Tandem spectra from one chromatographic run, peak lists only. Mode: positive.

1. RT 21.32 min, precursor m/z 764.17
<peakList>
<pt mz="573.3906" intensity="258"/>
<pt mz="574.4583" intensity="192"/>
<pt mz="575.5685" intensity="999"/>
<pt mz="623.4568" intensity="64"/>
<pt mz="637.6226" intensity="42"/>
<pt mz="729.4080" intensity="42"/>
<pt mz="744.9906" intensity="333"/>
<pt mz="746.1422" intensity="258"/>
<pt mz="747.1808" intensity="347"/>
</peakList>

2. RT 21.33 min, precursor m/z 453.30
<peakList>
<pt mz="209.0964" intensity="49"/>
<pt mz="322.2365" intensity="183"/>
<pt mz="323.2874" intensity="40"/>
<pt mz="435.2873" intensity="999"/>
<pt mz="436.3112" intensity="251"/>
</peakList>

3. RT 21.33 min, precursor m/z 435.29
<peakList>
<pt mz="209.1204" intensity="229"/>
<pt mz="210.1981" intensity="62"/>
<pt mz="226.2095" intensity="171"/>
<pt mz="227.1808" intensity="41"/>
<pt mz="322.2154" intensity="999"/>
<pt mz="323.2905" intensity="156"/>
<pt mz="336.1831" intensity="173"/>
<pt mz="337.2093" intensity="31"/>
<pt mz="339.3046" intensity="70"/>
<pt mz="417.3501" intensity="101"/>
</peakList>

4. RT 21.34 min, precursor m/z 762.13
<peakList>
<pt mz="281.1388" intensity="60"/>
<pt mz="467.2548" intensity="81"/>
<pt mz="571.5281" intensity="75"/>
<pt mz="572.4263" intensity="205"/>
<pt mz="573.5804" intensity="999"/>
<pt mz="621.5777" intensity="96"/>
<pt mz="637.5884" intensity="152"/>
<pt mz="685.0222" intensity="67"/>
<pt mz="726.6000" intensity="64"/>
<pt mz="727.3450" intensity="84"/>
<pt mz="742.6151" intensity="194"/>
<pt mz="743.3611" intensity="440"/>
<pt mz="744.3828" intensity="388"/>
<pt mz="745.3623" intensity="397"/>
</peakList>

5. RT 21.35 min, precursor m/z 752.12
<peakList>
<pt mz="562.4828" intensity="591"/>
<pt mz="563.3891" intensity="789"/>
<pt mz="580.5667" intensity="999"/>
<pt mz="609.4836" intensity="284"/>
<pt mz="611.3939" intensity="355"/>
<pt mz="627.5821" intensity="352"/>
<pt mz="634.5715" intensity="252"/>
<pt mz="655.5334" intensity="532"/>
<pt mz="681.5316" intensity="269"/>
<pt mz="733.2803" intensity="441"/>
<pt mz="734.1559" intensity="481"/>
<pt mz="735.0471" intensity="686"/>
<pt mz="740.3318" intensity="267"/>
<pt mz="750.5999" intensity="280"/>
</peakList>

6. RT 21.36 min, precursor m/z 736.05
<peakList>
<pt mz="547.5093" intensity="999"/>
<pt mz="609.4166" intensity="788"/>
<pt mz="610.4371" intensity="226"/>
<pt mz="611.5309" intensity="163"/>
<pt mz="718.4268" intensity="133"/>
<pt mz="719.1358" intensity="264"/>
</peakList>

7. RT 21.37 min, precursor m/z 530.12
<peakList>
<pt mz="241.1136" intensity="120"/>
<pt mz="259.1920" intensity="188"/>
<pt mz="333.1442" intensity="200"/>
<pt mz="351.1785" intensity="999"/>
<pt mz="494.4958" intensity="34"/>
<pt mz="495.2739" intensity="198"/>
<pt mz="503.2952" intensity="62"/>
<pt mz="511.8326" intensity="39"/>
<pt mz="512.8365" intensity="237"/>
</peakList>

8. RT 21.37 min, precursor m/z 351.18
<peakList>
<pt mz="161.0440" intensity="451"/>
<pt mz="163.0650" intensity="69"/>
<pt mz="173.0584" intensity="74"/>
<pt mz="175.1104" intensity="378"/>
<pt mz="179.1301" intensity="62"/>
<pt mz="184.9790" intensity="48"/>
<pt mz="187.2130" intensity="48"/>
<pt mz="190.9309" intensity="52"/>
<pt mz="216.2610" intensity="82"/>
<pt mz="240.0598" intensity="124"/>
<pt mz="241.2104" intensity="519"/>
<pt mz="259.1017" intensity="999"/>
<pt mz="309.2270" intensity="49"/>
<pt mz="334.2230" intensity="84"/>
</peakList>

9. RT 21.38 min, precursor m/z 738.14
<peakList>
<pt mz="547.4274" intensity="211"/>
<pt mz="548.4496" intensity="999"/>
<pt mz="611.4608" intensity="35"/>
<pt mz="718.8156" intensity="232"/>
<pt mz="719.9703" intensity="617"/>
</peakList>

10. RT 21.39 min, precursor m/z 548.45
<peakList>
<pt mz="163.1031" intensity="54"/>
<pt mz="177.1944" intensity="108"/>
<pt mz="178.2245" intensity="103"/>
<pt mz="219.2688" intensity="229"/>
<pt mz="237.2374" intensity="999"/>
<pt mz="238.2368" intensity="440"/>
<pt mz="252.2499" intensity="46"/>
<pt mz="257.0439" intensity="52"/>
<pt mz="293.1932" intensity="78"/>
<pt mz="295.7285" intensity="49"/>
<pt mz="311.1223" intensity="72"/>
<pt mz="313.3437" intensity="73"/>
<pt mz="314.3630" intensity="69"/>
<pt mz="474.5612" intensity="281"/>
</peakList>

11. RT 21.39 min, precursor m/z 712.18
<peakList>
<pt mz="311.2971" intensity="255"/>
<pt mz="490.3704" intensity="244"/>
<pt mz="501.2922" intensity="583"/>
<pt mz="522.2724" intensity="336"/>
<pt mz="543.4890" intensity="256"/>
<pt mz="604.3495" intensity="219"/>
<pt mz="613.4000" intensity="999"/>
<pt mz="614.4265" intensity="248"/>
<pt mz="615.4886" intensity="478"/>
<pt mz="651.2806" intensity="204"/>
<pt mz="676.3444" intensity="229"/>
<pt mz="685.3923" intensity="275"/>
<pt mz="693.3785" intensity="425"/>
<pt mz="694.3747" intensity="284"/>
</peakList>

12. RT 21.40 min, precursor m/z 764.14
<peakList>
<pt mz="415.3348" intensity="36"/>
<pt mz="417.1545" intensity="64"/>
<pt mz="486.2662" intensity="53"/>
<pt mz="547.5607" intensity="65"/>
<pt mz="573.4936" intensity="390"/>
<pt mz="574.4643" intensity="999"/>
<pt mz="575.4869" intensity="832"/>
<pt mz="592.6086" intensity="39"/>
<pt mz="623.6545" intensity="119"/>
<pt mz="638.6677" intensity="42"/>
<pt mz="729.4403" intensity="42"/>
<pt mz="744.9847" intensity="444"/>
<pt mz="746.0609" intensity="608"/>
<pt mz="747.2050" intensity="362"/>
</peakList>

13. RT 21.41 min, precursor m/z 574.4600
<peakList>
<pt mz="172.0066" intensity="152"/>
<pt mz="200.9344" intensity="129"/>
<pt mz="246.1597" intensity="207"/>
<pt mz="251.2853" intensity="308"/>
<pt mz="261.2181" intensity="141"/>
<pt mz="299.1377" intensity="186"/>
<pt mz="314.3567" intensity="538"/>
<pt mz="318.3381" intensity="999"/>
<pt mz="337.3947" intensity="199"/>
<pt mz="338.0881" intensity="220"/>
<pt mz="365.2996" intensity="196"/>
<pt mz="417.1852" intensity="280"/>
<pt mz="500.2869" intensity="543"/>
<pt mz="501.8768" intensity="126"/>
</peakList>

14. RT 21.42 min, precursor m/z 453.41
<peakList>
<pt mz="209.0731" intensity="49"/>
<pt mz="322.2408" intensity="180"/>
<pt mz="323.2152" intensity="34"/>
<pt mz="435.3111" intensity="999"/>
<pt mz="436.2933" intensity="266"/>
</peakList>

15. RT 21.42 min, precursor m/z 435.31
<peakList>
<pt mz="208.1882" intensity="39"/>
<pt mz="209.1439" intensity="237"/>
<pt mz="210.1951" intensity="62"/>
<pt mz="226.1504" intensity="179"/>
<pt mz="227.2117" intensity="42"/>
<pt mz="322.2706" intensity="999"/>
<pt mz="323.2559" intensity="173"/>
<pt mz="336.1755" intensity="209"/>
<pt mz="337.1975" intensity="35"/>
<pt mz="339.2117" intensity="80"/>
<pt mz="417.3037" intensity="105"/>
</peakList>

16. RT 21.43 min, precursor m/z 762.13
<peakList>
<pt mz="281.0555" intensity="108"/>
<pt mz="571.5334" intensity="384"/>
<pt mz="572.5556" intensity="524"/>
<pt mz="573.5424" intensity="999"/>
<pt mz="619.3925" intensity="137"/>
<pt mz="621.6026" intensity="123"/>
<pt mz="623.2955" intensity="113"/>
<pt mz="635.6461" intensity="250"/>
<pt mz="636.5148" intensity="131"/>
<pt mz="667.1396" intensity="122"/>
<pt mz="742.5047" intensity="209"/>
<pt mz="743.2961" intensity="912"/>
<pt mz="744.2205" intensity="717"/>
<pt mz="744.9294" intensity="637"/>
</peakList>

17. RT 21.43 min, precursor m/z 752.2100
<peakList>
<pt mz="486.5395" intensity="197"/>
<pt mz="488.2421" intensity="212"/>
<pt mz="506.6124" intensity="200"/>
<pt mz="562.6929" intensity="999"/>
<pt mz="565.2025" intensity="206"/>
<pt mz="609.4595" intensity="475"/>
<pt mz="625.4775" intensity="457"/>
<pt mz="693.2559" intensity="273"/>
<pt mz="721.0687" intensity="231"/>
<pt mz="723.2288" intensity="601"/>
<pt mz="724.2987" intensity="284"/>
<pt mz="732.6335" intensity="770"/>
<pt mz="733.4863" intensity="701"/>
<pt mz="734.5065" intensity="226"/>
</peakList>

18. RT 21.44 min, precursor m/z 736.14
<peakList>
<pt mz="546.3081" intensity="82"/>
<pt mz="547.4202" intensity="999"/>
<pt mz="563.4567" intensity="43"/>
<pt mz="609.4412" intensity="791"/>
<pt mz="610.4380" intensity="304"/>
<pt mz="611.5398" intensity="132"/>
<pt mz="718.0728" intensity="152"/>
<pt mz="718.9937" intensity="343"/>
</peakList>

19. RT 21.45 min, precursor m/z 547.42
<peakList>
<pt mz="150.0823" intensity="77"/>
<pt mz="163.1411" intensity="57"/>
<pt mz="173.1105" intensity="105"/>
<pt mz="177.0948" intensity="138"/>
<pt mz="187.1398" intensity="240"/>
<pt mz="215.1239" intensity="87"/>
<pt mz="217.2739" intensity="82"/>
<pt mz="219.2511" intensity="999"/>
<pt mz="235.1977" intensity="318"/>
<pt mz="250.9505" intensity="54"/>
<pt mz="257.1956" intensity="219"/>
<pt mz="275.1916" intensity="438"/>
<pt mz="309.3433" intensity="112"/>
<pt mz="473.2921" intensity="378"/>
</peakList>

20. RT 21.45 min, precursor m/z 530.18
<peakList>
<pt mz="241.2482" intensity="93"/>
<pt mz="258.1691" intensity="34"/>
<pt mz="259.2182" intensity="205"/>
<pt mz="333.1860" intensity="201"/>
<pt mz="351.1604" intensity="999"/>
<pt mz="494.4187" intensity="65"/>
<pt mz="495.2571" intensity="202"/>
<pt mz="503.2533" intensity="85"/>
<pt mz="512.0273" intensity="46"/>
<pt mz="513.0097" intensity="312"/>
</peakList>

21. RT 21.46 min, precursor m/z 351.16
<peakList>
<pt mz="147.1098" intensity="109"/>
<pt mz="149.0549" intensity="55"/>
<pt mz="159.0949" intensity="62"/>
<pt mz="161.0722" intensity="317"/>
<pt mz="163.1161" intensity="78"/>
<pt mz="171.1534" intensity="37"/>
<pt mz="173.0240" intensity="40"/>
<pt mz="175.1609" intensity="140"/>
<pt mz="187.0915" intensity="38"/>
<pt mz="231.1592" intensity="119"/>
<pt mz="241.1746" intensity="531"/>
<pt mz="259.1132" intensity="999"/>
<pt mz="277.3205" intensity="49"/>
<pt mz="333.2386" intensity="189"/>
</peakList>

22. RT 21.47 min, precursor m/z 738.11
<peakList>
<pt mz="547.4139" intensity="298"/>
<pt mz="548.4136" intensity="999"/>
<pt mz="611.5626" intensity="58"/>
<pt mz="718.3709" intensity="75"/>
<pt mz="719.1563" intensity="418"/>
<pt mz="720.0521" intensity="460"/>
</peakList>

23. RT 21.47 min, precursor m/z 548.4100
<peakList>
<pt mz="175.2243" intensity="31"/>
<pt mz="177.1194" intensity="33"/>
<pt mz="186.9865" intensity="35"/>
<pt mz="219.2039" intensity="94"/>
<pt mz="220.1793" intensity="42"/>
<pt mz="237.2465" intensity="999"/>
<pt mz="238.2866" intensity="535"/>
<pt mz="456.4514" intensity="97"/>
<pt mz="473.3295" intensity="52"/>
<pt mz="474.4872" intensity="237"/>
</peakList>

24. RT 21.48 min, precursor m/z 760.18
<peakList>
<pt mz="280.9988" intensity="280"/>
<pt mz="282.0070" intensity="195"/>
<pt mz="429.0722" intensity="173"/>
<pt mz="429.9357" intensity="224"/>
<pt mz="503.4234" intensity="205"/>
<pt mz="504.1700" intensity="118"/>
<pt mz="570.4490" intensity="744"/>
<pt mz="571.3503" intensity="999"/>
<pt mz="587.4517" intensity="179"/>
<pt mz="635.4506" intensity="114"/>
<pt mz="667.1408" intensity="123"/>
<pt mz="741.2678" intensity="504"/>
<pt mz="742.2407" intensity="791"/>
<pt mz="743.3036" intensity="632"/>
</peakList>

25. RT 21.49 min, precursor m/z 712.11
<peakList>
<pt mz="484.3776" intensity="217"/>
<pt mz="541.3465" intensity="324"/>
<pt mz="569.3575" intensity="236"/>
<pt mz="571.3932" intensity="297"/>
<pt mz="605.1198" intensity="218"/>
<pt mz="613.5157" intensity="999"/>
<pt mz="614.5014" intensity="358"/>
<pt mz="675.2347" intensity="216"/>
<pt mz="679.2023" intensity="329"/>
<pt mz="683.3315" intensity="238"/>
<pt mz="692.6387" intensity="336"/>
<pt mz="693.5211" intensity="487"/>
<pt mz="694.1894" intensity="354"/>
<pt mz="694.8609" intensity="234"/>
</peakList>

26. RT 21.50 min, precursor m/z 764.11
<peakList>
<pt mz="486.4875" intensity="47"/>
<pt mz="500.4119" intensity="55"/>
<pt mz="547.3922" intensity="44"/>
<pt mz="573.5124" intensity="292"/>
<pt mz="574.4639" intensity="999"/>
<pt mz="575.4898" intensity="240"/>
<pt mz="592.5741" intensity="62"/>
<pt mz="623.4156" intensity="127"/>
<pt mz="718.6923" intensity="42"/>
<pt mz="728.4727" intensity="64"/>
<pt mz="729.3031" intensity="47"/>
<pt mz="745.0402" intensity="378"/>
<pt mz="746.0073" intensity="584"/>
<pt mz="746.9856" intensity="125"/>
</peakList>

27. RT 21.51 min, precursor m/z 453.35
<peakList>
<pt mz="209.0912" intensity="44"/>
<pt mz="322.2024" intensity="201"/>
<pt mz="323.2652" intensity="39"/>
<pt mz="435.3220" intensity="999"/>
<pt mz="436.2863" intensity="237"/>
</peakList>

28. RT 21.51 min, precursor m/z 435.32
<peakList>
<pt mz="209.1002" intensity="225"/>
<pt mz="210.1153" intensity="59"/>
<pt mz="226.1231" intensity="154"/>
<pt mz="321.3240" intensity="96"/>
<pt mz="322.2568" intensity="999"/>
<pt mz="323.2708" intensity="156"/>
<pt mz="336.1644" intensity="194"/>
<pt mz="337.2352" intensity="35"/>
<pt mz="339.2582" intensity="77"/>
<pt mz="417.3656" intensity="107"/>
</peakList>

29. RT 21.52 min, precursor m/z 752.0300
<peakList>
<pt mz="486.4667" intensity="84"/>
<pt mz="562.3260" intensity="112"/>
<pt mz="563.3972" intensity="999"/>
<pt mz="564.3021" intensity="81"/>
<pt mz="580.5388" intensity="173"/>
<pt mz="589.1672" intensity="78"/>
<pt mz="655.6121" intensity="81"/>
<pt mz="707.1065" intensity="64"/>
<pt mz="717.1117" intensity="77"/>
<pt mz="719.2875" intensity="106"/>
<pt mz="723.3462" intensity="155"/>
<pt mz="732.5521" intensity="69"/>
<pt mz="733.4288" intensity="80"/>
<pt mz="734.9603" intensity="411"/>
</peakList>

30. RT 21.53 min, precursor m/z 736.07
<peakList>
<pt mz="406.4135" intensity="41"/>
<pt mz="545.5537" intensity="31"/>
<pt mz="546.7652" intensity="120"/>
<pt mz="547.5662" intensity="999"/>
<pt mz="593.4407" intensity="31"/>
<pt mz="609.4495" intensity="994"/>
<pt mz="610.4523" intensity="221"/>
<pt mz="611.4890" intensity="127"/>
<pt mz="716.8032" intensity="96"/>
<pt mz="717.6882" intensity="68"/>
<pt mz="718.9034" intensity="440"/>
</peakList>

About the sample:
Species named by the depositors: Uncultured marine microbial community
Instrument: LTQ
Study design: Intact polar lipids were extracted from marine particulate organic matter collected in the water column of a Pacific Ocean trench region. Runs are labelled by sampling depth and ionization mode.
Sample: method: positive ionization, LTQ; extract: intact polar lipids; material: marine particulate organic matter; setting: water column depth 140 m
Title: Intact Polar Lipids from Marine Particulate Org Surface
